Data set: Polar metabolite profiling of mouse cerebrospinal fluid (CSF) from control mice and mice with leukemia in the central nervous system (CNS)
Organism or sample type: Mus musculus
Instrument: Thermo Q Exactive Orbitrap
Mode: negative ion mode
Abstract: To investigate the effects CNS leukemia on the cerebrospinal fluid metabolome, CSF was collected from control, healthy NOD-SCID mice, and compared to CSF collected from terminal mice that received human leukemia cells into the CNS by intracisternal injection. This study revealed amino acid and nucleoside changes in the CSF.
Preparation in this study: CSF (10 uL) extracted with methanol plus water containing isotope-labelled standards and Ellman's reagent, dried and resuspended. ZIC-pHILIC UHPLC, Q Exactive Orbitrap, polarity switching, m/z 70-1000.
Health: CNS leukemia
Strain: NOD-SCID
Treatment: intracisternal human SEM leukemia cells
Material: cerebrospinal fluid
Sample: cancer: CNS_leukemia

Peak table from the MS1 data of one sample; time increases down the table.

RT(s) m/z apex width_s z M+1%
437 536.108 6.5e5 6 - -
437 313.104 5.1e5 13 - -
438 359.063 4.3e6 10 1 12
438 113.024 4.3e6 11 - -
438 245.030 4.1e6 14 - -
438 169.014 4.1e6 8 - -
438 377.054 3.8e6 5 1 11
438 365.036 3.5e6 10 1 23
438 304.068 3.2e6 7 - -
438 75.011 2.7e6 6 - -
438 72.993 2.6e6 6 - -
438 277.057 2.6e6 7 - -
438 433.066 2.1e6 5 - -
438 175.025 2.1e6 16 - -
438 381.970 1.9e6 6 - -
438 361.079 1.8e6 19 1 24
438 392.065 1.8e6 13 - -
438 149.046 1.6e6 8 - -
438 417.049 1.6e6 12 1 22
438 298.003 1.5e6 15 - -
438 239.020 1.5e6 24 - -
438 215.068 1.4e6 10 - -
438 152.035 1.4e6 27 - -
438 418.068 1.4e6 8 - -
438 537.091 1.3e6 6 - -
438 255.015 1.2e6 5 - -
438 287.008 1.2e6 4 - -
438 295.056 1.1e6 12 - -
438 430.067 1.0e6 6 - -
438 376.057 9.7e5 5 - -
438 393.068 9.6e5 4 - -
438 331.048 9.5e5 6 - -
438 462.057 8.9e5 10 - -
438 156.030 8.4e5 10 - -
438 299.041 8.1e5 21 - -
438 355.976 8.1e5 6 - -
438 74.991 7.7e5 6 - -
438 313.021 7.5e5 5 - -
438 446.062 7.3e5 6 - -
438 284.041 7.2e5 5 - -
438 248.078 7.2e5 18 - -
438 315.053 7.2e5 7 - -
438 353.073 6.8e5 6 - -
438 359.043 6.6e5 19 - -
438 198.041 6.5e5 16 - -
438 354.040 6.5e5 11 - -
438 185.046 6.5e5 13 - -
438 276.073 6.5e5 10 - -
438 223.025 6.2e5 9 - -
438 286.057 6.0e5 10 - -
438 399.072 6.0e5 6 - -
438 345.084 5.6e5 16 - -
438 255.051 5.5e5 5 - -
438 533.096 5.4e5 10 - -
438 253.036 5.3e5 11 - -
438 489.070 5.3e5 5 - -
438 517.065 4.6e5 8 - -
438 303.084 4.6e5 8 - -
438 444.047 4.5e5 5 - -
438 494.098 4.5e5 5 - -
438 330.084 4.4e5 16 - -
438 346.048 4.4e5 10 - -
438 519.080 4.3e5 10 - -
438 386.042 4.1e5 6 - -
439 362.055 3.6e6 6 1 26
439 244.015 2.2e6 4 - -
439 527.008 1.9e6 6 1 26
439 387.038 1.8e6 6 - -
439 230.011 1.6e6 13 - -
439 259.027 6.3e5 8 - -
439 375.038 4.7e5 12 - -
439 71.014 4.5e6 16 - -
439 505.065 4.0e6 6 1 15
439 463.055 3.2e6 13 1 16
439 405.049 3.0e6 7 - -
439 165.067 2.1e6 32 - -
439 332.031 2.1e6 6 - -
439 289.038 1.9e6 7 - -
439 205.036 1.4e6 16 - -
439 309.083 1.3e6 13 - -
439 317.052 1.1e6 18 - -
439 401.054 1.0e6 5 - -
439 504.067 8.4e5 5 - -
439 150.002 7.5e5 11 - -
439 137.025 6.5e5 30 - -
439 404.053 6.4e5 6 - -
439 369.047 6.2e5 16 - -
439 112.040 6.2e5 38 - -
439 223.046 6.1e5 8 - -
439 173.057 5.9e5 16 - -
439 168.030 5.7e5 35 - -
439 139.051 5.4e5 32 - -
439 212.057 5.3e5 25 - -
439 376.034 5.0e5 11 - -
439 315.036 4.9e5 11 - -
439 354.068 4.7e5 5 - -
439 432.048 4.4e5 6 - -
439 341.052 4.3e5 13 - -
440 323.026 4.2e6 5 1 13
440 327.960 1.8e6 11 1 6
440 330.028 7.2e5 7 1 37
440 477.070 5.1e5 16 - -
441 162.013 3.7e6 10 1 19
441 171.041 2.9e6 16 - -
441 152.996 1.8e6 11 - -
441 140.035 1.5e6 79 - -
441 277.020 1.4e6 7 - -
441 403.033 8.9e5 10 - -
441 142.051 7.8e5 72 - -
441 264.044 6.8e5 16 - -
441 556.983 6.4e5 10 - -
441 221.030 5.8e5 19 - -
441 359.030 4.7e5 8 - -
441 445.044 4.2e5 8 - -
442 433.044 1.6e6 10 1 15
442 360.026 4.6e6 9 - -
442 279.036 1.4e6 11 - -
442 124.040 1.2e6 110 - -
442 308.071 9.6e5 12 - -
442 241.036 8.5e5 12 - -
442 227.020 6.8e5 11 - -
442 104.035 6.6e5 22 - -
442 475.055 6.0e5 10 - -
442 122.025 5.9e5 21 - -
442 118.051 5.6e5 6 - -
442 289.021 5.2e5 5 - -
442 227.068 5.2e5 16 - -
442 181.062 5.0e5 17 - -
444 535.075 2.0e6 8 1 22
444 289.029 1.8e6 17 - -
444 314.021 4.3e5 6 - -
444 373.023 4.2e5 10 - -
444 120.070 2.4e6 17 - -
444 245.039 2.3e6 148 1 20
444 315.017 1.3e6 7 - -
444 231.015 1.0e6 7 - -
444 75.011 9.2e5 13 - -
444 241.021 8.1e5 10 - -
444 425.058 7.8e5 10 - -
444 534.078 7.3e5 6 - -
444 130.999 6.5e5 17 - -
444 139.040 5.9e5 22 - -
444 499.094 5.0e5 11 - -
444 527.089 4.3e5 13 - -
445 360.039 1.1e6 13 - -
446 114.056 3.8e6 19 - -
446 85.030 2.4e6 16 - -
446 159.030 1.9e6 24 - -
446 586.994 1.6e6 12 1 23
446 126.905 1.2e6 8 - -
446 154.051 9.2e5 25 - -
446 178.992 8.2e5 22 - -
446 184.062 8.1e5 21 - -
446 201.052 6.5e5 22 - -
446 148.033 5.8e5 19 - -
446 130.087 5.5e5 19 - -
446 240.052 5.5e5 10 - -
446 406.044 5.2e5 11 - -
446 110.991 4.8e5 11 - -
446 387.821 4.5e5 9 - -
446 495.064 4.2e5 8 - -
446 455.068 4.1e5 12 - -
447 294.994 4.9e5 10 - -
447 473.038 4.1e5 10 - -
447 431.064 1.7e6 16 1 17
447 503.049 8.3e5 10 1 29
447 462.079 5.3e5 8 - -
447 199.991 5.2e5 8 - -
448 245.078 1.1e6 16 - -
449 213.041 2.6e6 14 - -
449 200.057 8.5e5 32 - -
449 196.025 7.0e5 10 - -
449 122.991 4.0e5 13 - -
450 492.068 1.2e6 10 - -
450 181.992 3.9e6 41 - -
450 461.075 3.1e6 10 - -
450 291.036 2.3e6 15 1 11
450 219.051 2.1e6 19 - -
450 433.080 1.1e6 8 - -
450 460.079 9.6e5 8 - -
450 343.068 8.8e5 25 - -
450 298.057 8.8e5 16 - -
450 287.058 6.0e5 19 - -
450 237.125 5.0e5 14 - -
450 454.009 4.7e5 12 - -
450 422.004 4.5e5 14 - -
452 493.065 4.7e6 10 1 20
452 605.118 4.2e5 12 - -
452 265.057 3.3e6 13 1 16
452 331.012 1.4e6 3 - -
452 138.986 1.1e6 40 - -
452 435.079 5.0e5 10 - -
452 120.067 4.5e5 21 - -
454 563.108 4.4e6 10 1 30
454 151.061 3.2e6 14 - -
454 180.067 3.2e6 14 - -
454 485.079 2.3e6 8 - -
454 380.987 2.0e6 38 - -
454 319.068 1.8e6 46 - -
454 141.019 1.6e6 37 - -
454 317.975 1.5e6 10 - -
454 138.002 1.5e6 48 - -
454 562.112 1.3e6 8 - -
454 125.024 1.3e6 75 - -
454 144.030 1.3e6 37 - -
454 453.089 9.1e5 10 - -
454 595.097 8.6e5 20 1 33
454 343.031 8.3e5 10 - -
454 373.079 7.8e5 23 - -
454 531.117 7.2e5 7 - -
454 476.087 5.3e5 7 - -
454 108.046 5.2e5 14 - -
454 188.057 5.2e5 30 - -
454 286.057 4.9e5 11 - -
454 460.901 4.4e5 43 - -
455 587.112 2.4e6 20 1 27
455 203.037 2.0e6 33 - -
455 188.025 1.3e6 17 - -
455 243.051 1.2e6 22 - -
455 286.920 1.1e6 43 - -
455 265.074 7.1e5 6 - -
455 219.041 4.7e5 6 - -
455 136.994 4.0e5 14 - -
456 350.976 2.6e6 3 - -
456 426.938 1.9e6 3 - -
456 689.028 1.5e6 6 1 23
456 276.988 1.2e6 3 - -
456 321.986 8.6e5 6 - -
456 229.987 8.3e5 3 - -
456 261.073 7.6e5 14 - -
456 277.996 4.0e5 3 - -
457 185.057 1.9e6 13 - -
457 153.019 9.2e5 33 - -
457 293.069 7.7e5 9 - -
457 137.105 6.9e5 25 - -
457 156.030 4.9e5 29 - -
457 148.062 4.0e5 13 - -
458 105.016 4.9e6 6 - -
458 166.055 9.4e5 30 - -
458 166.015 4.8e5 11 - -
458 164.036 4.7e5 11 - -
458 303.073 4.5e5 25 - -
460 397.964 2.8e6 3 - -
460 520.964 2.3e6 4 - -
460 449.075 2.1e6 3 1 20
460 258.985 1.8e6 3 - -
460 276.988 1.3e6 3 - -
460 260.993 1.0e6 9 - -
460 394.945 9.3e5 10 - -
460 463.054 8.8e5 4 - -
460 448.078 5.0e5 8 - -
460 104.991 2.2e6 6 - -
460 105.015 2.0e6 8 - -
460 234.992 1.5e6 14 - -
460 423.024 1.2e6 12 - -
460 114.020 6.1e5 40 - -
460 218.947 5.8e5 13 - -
462 341.019 4.7e6 13 - -
462 219.023 2.3e6 22 - -
462 170.046 9.4e5 68 - -
462 211.046 7.5e5 16 - -
463 406.069 4.6e6 25 - -
463 219.021 2.6e6 24 - -
463 214.036 2.2e6 19 - -
463 187.073 1.8e6 16 - -
463 105.008 7.7e5 14 - -
463 107.999 7.6e5 37 - -
463 105.032 6.8e5 5 - -
463 101.005 5.2e5 11 - -
463 95.980 5.0e5 25 - -
463 199.991 4.7e5 13 - -
463 397.042 4.1e5 16 - -
465 105.023 4.6e6 19 - -
465 105.048 1.8e6 17 - -
465 163.061 1.7e6 64 - -
465 374.079 1.7e6 27 - -
465 254.006 7.3e5 8 - -
465 229.987 6.3e5 4 - -
465 219.119 5.9e5 16 - -
465 342.021 5.8e5 10 - -
465 161.046 4.4e5 16 - -
465 202.040 4.4e5 19 - -
465 427.019 4.4e5 17 - -
465 494.096 4.1e5 17 - -
466 215.068 4.8e5 11 - -
466 125.036 4.5e5 8 - -
466 130.999 4.4e5 13 - -
466 136.994 4.1e5 6 - -
466 296.013 4.0e5 8 - -
468 219.043 2.0e6 6 - -
468 186.041 1.3e6 27 - -
468 458.903 8.2e5 43 1 9
468 174.041 5.7e5 16 - -
468 223.046 4.8e5 10 - -
470 104.990 1.3e6 8 - -
470 105.025 1.1e6 16 - -
470 330.980 9.4e5 24 - -
470 174.077 5.1e5 30 - -
470 222.040 4.6e5 5 - -
470 193.072 4.6e5 10 - -
470 148.033 4.0e5 8 - -
471 578.056 8.0e5 22 - -
471 193.055 4.0e5 10 - -
473 104.991 1.5e6 16 - -
473 294.083 1.0e6 23 - -
473 219.017 1.0e6 19 - -
473 151.996 7.9e5 6 - -
473 218.944 6.1e5 16 - -
473 316.068 5.8e5 17 - -
473 101.005 5.5e5 6 - -
473 346.047 5.5e5 13 - -
473 199.991 5.4e5 6 - -
473 234.034 5.2e5 14 - -
473 198.986 4.4e5 25 - -
473 216.052 4.0e5 11 - -
474 304.036 3.6e6 27 - -
474 306.064 3.2e6 19 - -
474 347.043 2.3e6 15 1 11
474 297.010 1.5e6 18 - -
474 131.016 1.4e6 30 - -
474 481.101 1.1e6 13 - -
474 389.054 1.0e6 28 - -
474 118.015 9.3e5 37 - -
474 272.089 7.7e5 27 - -
474 296.063 7.0e5 21 - -
474 73.030 6.9e5 8 - -
474 271.046 5.8e5 6 - -
474 288.918 5.1e5 40 - -
474 254.999 4.0e5 21 - -
474 190.026 4.0e5 8 - -
476 80.965 1.9e6 62 - -
476 105.048 1.3e6 11 - -
476 158.046 1.0e6 24 - -
476 229.036 9.7e5 21 - -
476 345.064 7.9e5 24 - -
476 105.026 7.4e5 27 - -
476 291.000 7.0e5 5 - -
476 122.025 6.4e5 43 - -
476 219.119 5.8e5 6 - -
476 425.058 5.7e5 17 - -
476 485.127 5.6e5 12 - -
476 292.036 5.1e5 15 - -
476 98.967 4.6e5 11 - -
477 275.022 3.4e6 27 - -
477 274.038 2.2e6 24 - -
477 306.036 1.7e6 33 - -
477 328.036 1.4e6 14 - -
477 262.057 1.3e6 31 - -
477 492.082 1.1e6 15 1 27
477 292.074 1.1e6 12 - -
477 322.059 9.8e5 13 - -
477 269.030 9.5e5 27 - -
477 232.051 9.4e5 24 - -
477 377.073 9.1e5 18 - -
477 371.044 8.5e5 8 - -
477 261.043 8.1e5 32 - -
477 551.089 7.9e5 13 1 13
477 517.064 7.8e5 15 - -
477 408.096 7.5e5 17 - -
477 426.035 7.2e5 12 - -
477 350.073 7.0e5 14 - -
477 524.035 6.6e5 12 - -
477 273.041 5.8e5 12 - -
477 234.051 4.7e5 13 - -
477 464.087 4.6e5 14 - -
477 391.052 4.6e5 5 - -
477 184.062 4.3e5 6 - -
479 276.053 1.5e6 14 - -
479 232.064 9.8e5 16 - -
479 192.040 8.8e5 33 - -
479 235.066 5.2e5 9 - -
479 241.036 5.1e5 10 - -
479 449.058 4.6e5 14 - -
481 303.052 3.2e6 13 - -
481 381.080 3.0e6 16 1 16
481 389.074 2.5e6 16 1 15
481 260.059 1.1e6 11 - -
481 331.048 1.1e6 29 - -
481 102.020 1.0e6 29 - -
481 274.026 1.0e6 13 - -
481 278.069 9.9e5 8 1 28
481 422.004 8.9e5 11 - -
481 290.033 8.9e5 14 - -
481 179.056 8.3e5 67 - -
481 406.045 5.9e5 13 - -
481 360.038 5.5e5 14 - -
481 164.057 5.3e5 11 - -
481 415.033 5.0e5 17 - -
481 130.051 4.9e5 21 - -
481 435.096 4.8e5 12 - -
481 273.025 4.8e5 22 - -
481 500.089 4.7e5 8 - -
481 399.090 4.7e5 16 - -
481 527.089 4.4e5 17 - -
481 277.944 4.4e5 5 - -
481 493.101 4.1e5 19 - -
481 376.070 4.1e5 13 - -
481 400.074 4.0e5 5 - -
482 437.075 3.6e6 14 - -
482 293.034 1.6e6 17 - -
